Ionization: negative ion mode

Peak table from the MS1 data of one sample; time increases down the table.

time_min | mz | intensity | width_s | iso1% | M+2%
14.13 | 429.277 | 1.3e1 | 6 | - | -
14.14 | 448.253 | 1.4e1 | 6 | - | -
14.16 | 180.860 | 1.8e1 | 6 | - | -
14.16 | 216.852 | 1.5e1 | 4 | - | -
14.16 | 118.902 | 1.3e1 | 4 | - | -
14.16 | 176.860 | 6.3e0 | 4 | - | -
14.17 | 118.923 | 1.6e1 | 4 | - | -
14.18 | 102.932 | 1.7e1 | 5 | - | -
14.19 | 299.257 | 1.0e1 | 7 | - | -
14.21 | 200.848 | 1.7e1 | 4 | - | -
14.21 | 339.191 | 1.1e1 | 3 | - | -
14.22 | 183.017 | 6.6e0 | 3 | - | -
14.22 | 113.927 | 1.2e1 | 5 | - | -
14.23 | 136.886 | 2.4e1 | 8 | - | -
14.23 | 114.933 | 1.9e1 | 7 | - | -
14.23 | 184.863 | 1.3e1 | 8 | - | -
14.23 | 486.285 | 1.3e1 | 5 | - | -
14.24 | 174.861 | 2.2e1 | 10 | - | -
14.24 | 293.178 | 1.3e1 | 7 | - | -
14.25 | 161.871 | 1.2e1 | 5 | - | -
14.25 | 123.898 | 1.2e1 | 4 | - | -
14.26 | 134.895 | 4.5e1 | 4 | - | -
14.26 | 234.810 | 8.1e0 | 5 | - | -
14.26 | 135.894 | 7.1e0 | 13 | - | -
14.27 | 172.831 | 4.3e1 | 17 | - | -
14.27 | 265.143 | 1.3e1 | 3 | - | -
14.27 | 118.926 | 1.2e1 | 6 | - | -
14.27 | 274.783 | 9.1e0 | 6 | - | -
14.27 | 159.875 | 7.8e0 | 6 | - | -
14.28 | 113.925 | 1.2e1 | 8 | - | -
14.29 | 199.848 | 2.7e1 | 6 | - | -
14.29 | 300.880 | 6.9e0 | 6 | - | -
14.30 | 170.831 | 3.9e1 | 9 | - | -
14.30 | 112.985 | 1.8e1 | 19 | - | -
14.30 | 476.174 | 1.5e1 | 7 | - | -
14.30 | 637.120 | 1.3e1 | 6 | - | -
14.30 | 492.090 | 9.1e0 | 4 | - | -
14.31 | 144.919 | 2.9e1 | 4 | - | -
14.31 | 123.903 | 1.0e1 | 3 | - | -
14.31 | 411.273 | 7.1e0 | 4 | - | -
